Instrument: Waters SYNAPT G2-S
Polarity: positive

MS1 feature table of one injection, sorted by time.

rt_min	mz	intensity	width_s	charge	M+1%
13.76	373.814	3.9e2	53	-	-
13.76	225.909	3.6e2	40	-	-
13.82	293.854	1.6e3	20	-	-
13.82	127.979	9.5e2	37	-	-
13.82	291.857	6.5e2	20	-	-
13.82	145.930	6.1e2	33	-	-
13.82	127.457	5.6e2	28	-	-
13.82	104.959	4.7e2	28	-	-
13.82	186.956	3.1e2	45	-	-
13.90	258.885	1.9e3	53	1	18
13.90	295.837	1.0e3	64	-	-
13.90	151.944	4.4e2	20	-	-
13.90	102.456	3.6e2	32	-	-
13.90	215.902	2.6e2	43	-	-
13.90	116.927	2.2e2	44	-	-
13.96	201.887	1.3e3	68	-	-
13.96	408.786	8.0e2	40	-	-
13.96	136.463	7.6e2	33	-	-
13.96	173.869	7.6e2	32	-	-
13.96	260.861	6.1e2	45	-	-
13.96	278.341	5.8e2	28	-	-
13.96	196.411	5.7e2	48	-	-
13.96	201.401	5.1e2	33	-	-
13.96	336.863	4.3e2	53	-	-
13.96	224.908	4.2e2	43	-	-
13.96	256.891	4.0e2	23	-	-
13.96	270.883	4.0e2	23	-	-
13.96	363.790	3.8e2	23	-	-
13.96	276.881	3.4e2	20	-	-
13.96	238.936	3.4e2	28	-	-
13.96	226.895	3.2e2	43	-	-
13.96	223.871	3.1e2	23	-	-
13.96	298.864	2.7e2	36	-	-
13.96	196.884	2.3e2	56	-	-
13.96	386.838	2.3e2	23	-	-
13.96	150.906	1.9e2	28	-	-
13.96	220.382	1.7e2	25	-	-
13.96	328.803	1.7e2	20	-	-
14.01	411.755	2.1e3	56	-	-
14.01	240.391	6.8e2	43	-	-
